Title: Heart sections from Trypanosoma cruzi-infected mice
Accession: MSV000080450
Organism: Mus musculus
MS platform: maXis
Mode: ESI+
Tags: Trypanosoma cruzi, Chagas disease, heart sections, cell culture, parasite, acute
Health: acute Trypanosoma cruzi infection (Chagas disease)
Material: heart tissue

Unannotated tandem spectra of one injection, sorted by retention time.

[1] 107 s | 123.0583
78.0382 / 169, 80.0528 / 815, 81.0560 / 100, 84.9700 / 78, 96.0460 / 86, 97.0487 / 56, 105.0485 / 58, 106.0304 / 69, 123.0588 / 999

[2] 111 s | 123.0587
78.0346 / 100, 80.0534 / 610, 96.0501 / 68, 106.0366 / 45, 123.0581 / 999

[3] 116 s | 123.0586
78.0372 / 98, 80.0530 / 999, 81.0556 / 80, 95.0628 / 70, 96.0458 / 250, 105.0413 / 150, 123.0591 / 636

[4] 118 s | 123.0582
78.0402 / 115, 79.0550 / 32, 80.0522 / 735, 96.0455 / 111, 123.0579 / 999

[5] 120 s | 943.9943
215.0661 / 103, 393.9749 / 96, 424.9053 / 88, 476.7060 / 84, 512.3068 / 122, 564.7125 / 54, 570.9423 / 88, 571.1097 / 73, 597.1018 / 126, 637.7673 / 84, 778.8716 / 54, 780.9550 / 96, 781.9480 / 100, 895.9975 / 88, 907.6485 / 65, 943.9995 / 999

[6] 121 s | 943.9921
189.9251 / 84, 301.9555 / 54, 351.9244 / 84, 391.3189 / 64, 450.0298 / 107, 472.8105 / 77, 504.8737 / 82, 555.7678 / 51, 570.6011 / 100, 609.8311 / 46, 660.1257 / 82, 677.8276 / 56, 943.9907 / 999

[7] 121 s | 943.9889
213.0659 / 114, 327.8126 / 124, 336.3844 / 164, 356.9579 / 154, 420.8625 / 159, 437.8095 / 199, 510.8802 / 179, 531.8644 / 154, 595.9674 / 129, 604.3285 / 139, 630.9343 / 60, 634.6517 / 85, 669.8207 / 229, 677.9946 / 55, 682.7866 / 169, 784.4418 / 134, 879.6228 / 104, 943.9868 / 999

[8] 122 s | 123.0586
78.0393 / 121, 80.0517 / 478, 91.9580 / 49, 96.0483 / 210, 123.0586 / 999

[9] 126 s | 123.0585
79.0472 / 67, 80.0522 / 999, 81.0569 / 166, 83.0623 / 47, 84.0178 / 64, 106.0342 / 50, 113.0471 / 86, 123.0582 / 809

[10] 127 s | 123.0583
80.0519 / 999, 96.0470 / 107, 98.0288 / 82, 106.0327 / 51, 123.0587 / 934

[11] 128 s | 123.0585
78.0384 / 139, 80.0535 / 957, 96.0488 / 102, 123.0577 / 999

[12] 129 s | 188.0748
84.0844 / 118, 84.9651 / 607, 90.9505 / 379, 91.0561 / 122, 102.9727 / 139, 115.0092 / 118, 117.9500 / 139, 118.0675 / 999, 118.9496 / 185, 118.9693 / 143, 119.0351 / 148, 130.9835 / 139, 131.9763 / 261, 136.9560 / 278, 140.0464 / 173, 141.1193 / 152, 143.0683 / 139, 144.0858 / 156, 145.9333 / 105, 146.0605 / 253, 163.9868 / 97, 188.0728 / 101

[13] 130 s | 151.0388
74.9791 / 96, 82.0163 / 353, 86.9965 / 545, 87.9954 / 131, 96.9914 / 182, 99.0044 / 93, 100.0255 / 187, 105.0064 / 999, 106.0075 / 129, 109.0676 / 81, 110.0119 / 76, 118.0376 / 444, 119.0385 / 86, 123.0181 / 620, 127.0088 / 124, 128.0211 / 419, 129.0216 / 76, 130.0188 / 93, 133.1081 / 71, 139.0413 / 93, 140.0295 / 68, 143.0422 / 91

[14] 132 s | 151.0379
82.0180 / 211, 84.9605 / 112, 86.9949 / 510, 90.9927 / 162, 104.0068 / 46, 105.0073 / 999, 106.0675 / 91, 108.0784 / 116, 110.0146 / 112, 118.0371 / 286, 119.0378 / 137, 123.0169 / 771, 125.0157 / 116, 128.0193 / 373, 133.0385 / 162, 146.0347 / 228

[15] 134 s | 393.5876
84.0844 / 94, 119.0386 / 49, 120.0832 / 41, 136.0647 / 999, 137.0476 / 41, 137.0690 / 65, 148.0665 / 46, 157.0791 / 49, 172.0900 / 151, 198.0669 / 41, 216.0769 / 53, 243.0893 / 91, 341.1245 / 50, 348.0719 / 67, 359.1375 / 49

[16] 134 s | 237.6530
81.0560 / 86, 84.0478 / 208, 84.0839 / 999, 85.0884 / 105, 98.0101 / 119, 106.0694 / 84, 107.0524 / 84, 110.0731 / 138, 111.0960 / 89, 120.0479 / 91, 121.0646 / 86, 129.0268 / 84, 129.1040 / 201, 145.0867 / 100, 166.0896 / 107, 177.0939 / 93, 179.0835 / 84, 192.1043 / 84, 209.0959 / 159, 225.1428 / 86, 226.1249 / 103, 236.1352 / 82

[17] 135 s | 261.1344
84.0473 / 999, 84.0829 / 743, 85.0316 / 448, 85.0535 / 359, 85.0922 / 474, 86.1011 / 448, 87.0994 / 397, 106.0571 / 487, 110.0755 / 487, 115.0654 / 384, 120.0829 / 948, 129.1075 / 653, 135.0421 / 653, 135.0950 / 487, 143.0645 / 397, 144.0452 / 538, 158.0762 / 474, 163.0058 / 512, 172.0748 / 435, 173.9798 / 448, 187.0500 / 435, 204.0681 / 371

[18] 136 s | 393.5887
84.0484 / 50, 84.0841 / 208, 86.1007 / 131, 91.0596 / 45, 98.9879 / 82, 110.0746 / 62, 119.0385 / 90, 125.0044 / 52, 129.1053 / 45, 136.0648 / 999, 137.0457 / 70, 148.0664 / 102, 157.0779 / 73, 159.0993 / 75, 172.0926 / 122, 178.0760 / 84, 184.0835 / 76, 200.0867 / 46, 210.1029 / 49, 216.0801 / 71, 243.0940 / 73, 348.0689 / 51

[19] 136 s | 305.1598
81.0493 / 70, 84.0838 / 202, 85.0333 / 132, 105.0491 / 155, 107.0916 / 72, 110.0700 / 216, 111.0235 / 82, 114.1084 / 68, 115.0553 / 78, 115.0943 / 84, 120.0840 / 87, 121.1063 / 70, 123.0770 / 86, 129.1059 / 117, 137.0487 / 101, 138.0932 / 68, 184.1350 / 74, 203.0646 / 95, 245.1757 / 72, 247.0878 / 80, 279.1846 / 68, 305.1613 / 999

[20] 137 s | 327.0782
84.0832 / 155, 106.0534 / 168, 107.0626 / 45, 108.0721 / 160, 109.0779 / 49, 120.0870 / 68, 131.0640 / 88, 134.0511 / 999, 135.0539 / 176, 136.0906 / 51, 175.0771 / 287, 176.0789 / 55, 184.0831 / 57, 200.0671 / 42, 215.0950 / 90, 247.1221 / 769, 248.1235 / 144, 255.0897 / 118, 273.1002 / 42, 327.0791 / 90

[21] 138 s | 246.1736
79.0542 / 46, 82.0679 / 41, 85.0323 / 999, 91.0572 / 100, 95.0149 / 58, 106.0537 / 73, 125.0666 / 41, 175.0776 / 109, 187.0972 / 92, 246.1702 / 146

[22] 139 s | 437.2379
81.0738 / 73, 84.0469 / 116, 84.0840 / 336, 85.0881 / 55, 86.0652 / 67, 86.0990 / 316, 91.0588 / 86, 104.1113 / 89, 107.0851 / 64, 110.0748 / 150, 120.0837 / 161, 125.0001 / 74, 129.0748 / 60, 129.1065 / 134, 131.0926 / 54, 136.0754 / 84, 155.0843 / 54, 167.0892 / 54, 184.0757 / 129, 263.1479 / 61, 398.7582 / 62, 437.2379 / 999

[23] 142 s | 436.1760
76.0251 / 999, 84.0473 / 492, 84.0839 / 600, 86.0992 / 427, 89.0083 / 179, 89.0638 / 248, 93.0727 / 327, 103.0580 / 208, 109.0662 / 256, 125.0010 / 253, 129.0707 / 230, 133.0664 / 174, 136.0736 / 205, 137.0803 / 182, 159.0886 / 230, 162.0264 / 313, 184.0757 / 734, 187.1211 / 256, 203.1035 / 216, 287.1345 / 256, 289.1246 / 239, 417.1821 / 182

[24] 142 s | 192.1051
79.0606 / 25, 82.0675 / 40, 93.0718 / 30, 99.0480 / 24, 108.0842 / 181, 118.0717 / 51, 121.0325 / 29, 122.0619 / 35, 122.0902 / 44, 132.0841 / 23, 134.0642 / 241, 135.0501 / 35, 136.0703 / 23, 139.0640 / 33, 147.0763 / 36, 149.0865 / 86, 150.0927 / 401, 151.0982 / 58, 158.0603 / 35, 167.9051 / 32, 174.0926 / 57, 192.1049 / 999

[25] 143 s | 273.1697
79.0556 / 127, 84.0496 / 51, 84.0830 / 152, 85.0325 / 84, 86.1002 / 52, 91.0583 / 82, 93.0714 / 97, 107.0881 / 76, 111.0487 / 125, 123.0811 / 137, 125.0679 / 54, 129.1052 / 75, 130.0755 / 52, 135.0414 / 54, 135.1056 / 59, 137.0971 / 67, 143.0820 / 64, 145.1028 / 91, 157.1273 / 54, 180.0805 / 52, 255.1267 / 60, 273.1707 / 999

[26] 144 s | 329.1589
81.0383 / 275, 81.0744 / 462, 84.0832 / 201, 85.0320 / 812, 86.0346 / 300, 93.0743 / 410, 97.0659 / 230, 103.0483 / 208, 105.0485 / 286, 107.0544 / 233, 107.0903 / 335, 111.0850 / 342, 119.0881 / 473, 123.0823 / 307, 131.0873 / 293, 137.0504 / 999, 144.0972 / 254, 149.0282 / 219, 175.1140 / 275, 183.0645 / 198, 199.0888 / 268, 247.1707 / 191

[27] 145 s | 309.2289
81.0739 / 166, 85.0325 / 999, 91.0590 / 414, 92.0475 / 208, 93.0723 / 216, 95.0509 / 161, 105.0740 / 364, 107.0518 / 211, 108.0476 / 200, 109.1036 / 153, 110.0408 / 174, 121.1048 / 208, 122.0771 / 208, 123.0817 / 182, 137.0476 / 569, 143.0860 / 150, 153.0457 / 643, 154.0310 / 271, 156.0910 / 229, 157.1077 / 229, 163.0651 / 290, 165.0530 / 153

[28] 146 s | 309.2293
79.0576 / 193, 85.0321 / 970, 86.0350 / 97, 92.0531 / 429, 95.0520 / 87, 103.0576 / 103, 105.0481 / 118, 108.0473 / 457, 110.0401 / 106, 110.0626 / 116, 117.0728 / 82, 124.0539 / 143, 129.0715 / 97, 153.0472 / 121, 154.0647 / 178, 156.0157 / 237, 156.0796 / 999, 173.0576 / 132, 213.1297 / 86, 218.0247 / 82, 245.1086 / 238, 307.1552 / 88

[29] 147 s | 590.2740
79.0575 / 224, 81.0720 / 123, 84.0846 / 114, 86.0997 / 524, 88.0431 / 163, 91.0578 / 177, 93.0726 / 268, 98.9881 / 263, 104.1096 / 377, 105.0737 / 128, 107.0896 / 128, 109.0704 / 190, 120.0826 / 124, 123.0838 / 121, 125.0050 / 362, 131.0884 / 210, 145.0680 / 110, 145.1045 / 168, 169.1034 / 106, 184.0776 / 999, 185.0785 / 108, 590.2713 / 160

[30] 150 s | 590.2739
79.0572 / 238, 86.0996 / 374, 91.0574 / 351, 93.0742 / 296, 95.0528 / 178, 95.0887 / 126, 98.9878 / 300, 104.1092 / 328, 105.0728 / 242, 107.0537 / 137, 117.0724 / 227, 119.0900 / 154, 121.0676 / 139, 125.0038 / 272, 129.0570 / 163, 129.1052 / 158, 143.0898 / 118, 155.0910 / 119, 166.0626 / 115, 184.0774 / 999, 311.0900 / 129, 590.2725 / 228

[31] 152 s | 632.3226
81.0730 / 58, 86.1000 / 390, 104.1097 / 182, 125.0026 / 329, 184.0766 / 999, 185.0797 / 63, 632.3286 / 45

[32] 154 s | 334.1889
79.0623 / 357, 81.0751 / 232, 84.0495 / 242, 91.0581 / 387, 93.0718 / 141, 95.0879 / 155, 105.0489 / 232, 105.0719 / 182, 109.0687 / 272, 111.0468 / 296, 123.0791 / 266, 137.0132 / 252, 137.0478 / 999, 138.0555 / 246, 145.0665 / 219, 155.0227 / 333, 163.1184 / 225, 171.0187 / 161, 175.1198 / 195, 183.0805 / 158, 217.1594 / 145, 227.0258 / 151

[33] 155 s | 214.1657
77.0095 / 256, 77.0485 / 155, 79.0082 / 204, 79.0242 / 999, 85.0519 / 151, 91.0566 / 260, 94.0435 / 128, 95.0219 / 271, 96.9975 / 143, 107.0920 / 268, 115.0580 / 143, 117.0739 / 219, 119.0893 / 121, 124.0771 / 192, 131.0918 / 113, 141.0756 / 128, 146.9859 / 185, 155.1268 / 147, 188.1484 / 121, 191.1493 / 196, 197.1209 / 166, 197.1566 / 124

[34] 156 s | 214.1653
75.0361 / 70, 76.0340 / 96, 77.0085 / 247, 77.0466 / 96, 79.0242 / 999, 79.0575 / 136, 80.0225 / 94, 81.0205 / 98, 93.0366 / 77, 95.1164 / 70, 97.0341 / 143, 105.0478 / 53, 113.0300 / 121, 117.0760 / 64, 119.0569 / 60, 133.0723 / 68, 147.0531 / 60, 157.1097 / 75, 171.0848 / 85, 173.1435 / 75, 191.1478 / 132, 214.1668 / 260

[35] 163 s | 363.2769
75.0282 / 97, 79.0574 / 62, 91.0583 / 80, 93.0396 / 56, 105.0458 / 58, 115.0580 / 69, 121.0156 / 225, 122.9937 / 57, 125.0025 / 68, 135.1161 / 56, 137.0144 / 259, 139.0290 / 77, 153.0042 / 164, 155.0217 / 621, 157.0010 / 257, 158.0029 / 63, 171.0164 / 999, 172.0201 / 193, 172.9891 / 85, 173.0157 / 88, 184.0754 / 78, 251.1505 / 80

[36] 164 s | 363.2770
79.0571 / 93, 81.0775 / 56, 86.0949 / 60, 91.0541 / 63, 105.0749 / 64, 119.0016 / 51, 121.0148 / 109, 122.0217 / 46, 122.9983 / 47, 137.0113 / 235, 153.0066 / 146, 154.0084 / 66, 155.0209 / 478, 157.0034 / 49, 171.0162 / 999, 172.0124 / 63, 173.0240 / 47, 193.0499 / 54, 251.1538 / 72, 363.2765 / 152

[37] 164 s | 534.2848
79.0557 / 148, 81.0359 / 112, 81.0749 / 115, 86.0996 / 516, 91.0587 / 322, 93.0745 / 115, 95.0908 / 168, 97.0684 / 106, 104.1094 / 255, 105.0725 / 99, 111.0873 / 95, 119.0818 / 150, 123.0825 / 169, 125.0039 / 464, 129.1030 / 96, 131.0880 / 143, 133.1056 / 136, 147.0483 / 103, 171.0174 / 198, 173.0129 / 100, 184.0769 / 999, 412.3081 / 287

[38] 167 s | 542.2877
79.0575 / 129, 85.0317 / 55, 86.0991 / 519, 91.0564 / 124, 95.0885 / 49, 98.9886 / 124, 104.1088 / 131, 105.0459 / 85, 105.0723 / 111, 107.0506 / 51, 111.0487 / 82, 116.9967 / 49, 119.0885 / 103, 123.0833 / 59, 125.0030 / 448, 129.0730 / 89, 145.1015 / 153, 155.0861 / 65, 173.1357 / 58, 184.0764 / 999, 185.0795 / 60, 539.3472 / 50

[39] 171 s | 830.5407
85.0316 / 623, 86.0995 / 250, 91.0585 / 52, 93.0743 / 41, 125.0059 / 106, 145.0504 / 43, 184.0761 / 999, 361.2761 / 53, 372.3124 / 48, 416.3395 / 473, 417.3426 / 125

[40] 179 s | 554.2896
79.0577 / 487, 81.0736 / 234, 91.0574 / 639, 93.0732 / 246, 95.0526 / 126, 95.0881 / 110, 105.0478 / 134, 105.0726 / 295, 107.0884 / 84, 115.0566 / 53, 117.0726 / 190, 119.0891 / 141, 129.0729 / 102, 131.0886 / 238, 133.1055 / 84, 141.0717 / 48, 143.0887 / 56, 145.1057 / 88, 159.1197 / 54, 413.2719 / 999, 414.2751 / 280, 554.2903 / 146

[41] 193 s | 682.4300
86.0999 / 304, 125.0028 / 228, 184.0763 / 999, 185.0804 / 64

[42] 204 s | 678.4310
86.0999 / 306, 125.0028 / 214, 184.0768 / 999, 185.0799 / 81

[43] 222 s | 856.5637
86.1000 / 158, 125.0033 / 138, 184.0766 / 999, 185.0800 / 51

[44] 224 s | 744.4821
86.0998 / 200, 125.0025 / 180, 184.0760 / 999, 185.0781 / 64

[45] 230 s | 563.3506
79.0576 / 27, 81.0746 / 59, 85.0337 / 62, 86.1006 / 311, 95.0889 / 45, 104.1109 / 135, 115.0634 / 32, 125.0023 / 224, 184.0763 / 530, 251.2065 / 28, 282.2837 / 81, 301.1243 / 58, 359.2795 / 28, 378.1372 / 28, 425.3328 / 102, 426.3267 / 54, 428.4332 / 32, 433.2885 / 91, 462.2969 / 34, 545.3344 / 40, 546.3350 / 42, 563.3530 / 999

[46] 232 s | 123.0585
78.0390 / 206, 80.0521 / 626, 123.0596 / 999

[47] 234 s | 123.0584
80.0532 / 122, 81.0569 / 70, 123.0599 / 999

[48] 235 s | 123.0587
78.0370 / 128, 80.0541 / 383, 81.0737 / 160, 96.0475 / 301, 123.0593 / 999

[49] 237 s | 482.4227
83.0883 / 47, 85.0317 / 999, 86.0344 / 66, 144.1054 / 53, 184.0743 / 43, 341.3078 / 106, 480.4054 / 108, 482.4225 / 373

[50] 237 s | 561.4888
79.0581 / 354, 81.0732 / 999, 83.0884 / 407, 86.1006 / 236, 91.0577 / 372, 93.0745 / 252, 95.0885 / 576, 97.0654 / 210, 97.1037 / 547, 107.0889 / 261, 109.1048 / 350, 119.0861 / 169, 121.1062 / 256, 125.0064 / 201, 133.1042 / 271, 135.1166 / 169, 147.1200 / 305, 161.1344 / 179, 171.0650 / 145, 184.0769 / 645, 245.2235 / 191, 435.3055 / 311

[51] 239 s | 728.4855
86.0999 / 270, 125.0031 / 190, 184.0766 / 999, 185.0803 / 59, 728.4872 / 50

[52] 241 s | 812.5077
86.0996 / 165, 125.0034 / 166, 184.0764 / 999, 185.0796 / 49

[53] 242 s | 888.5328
86.0996 / 172, 125.0025 / 130, 184.0763 / 999, 185.0797 / 54

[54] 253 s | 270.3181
80.0618 / 121, 93.0780 / 121, 110.1007 / 94, 118.9636 / 148, 119.0875 / 128, 149.9498 / 158, 270.3195 / 999

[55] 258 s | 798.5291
86.0997 / 185, 125.0030 / 168, 184.0763 / 999, 185.0794 / 45

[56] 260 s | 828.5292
86.0997 / 211, 125.0025 / 189, 184.0763 / 999, 185.0798 / 70

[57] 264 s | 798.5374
86.0999 / 204, 125.0032 / 157, 184.0766 / 999

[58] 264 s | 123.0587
80.0539 / 312, 96.0489 / 85, 123.0588 / 999

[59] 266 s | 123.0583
77.0407 / 116, 79.0590 / 71, 80.0528 / 761, 81.0725 / 119, 96.0448 / 88, 106.0342 / 85, 123.0584 / 999

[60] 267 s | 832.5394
86.0997 / 200, 125.0033 / 158, 184.0765 / 999, 185.0800 / 51
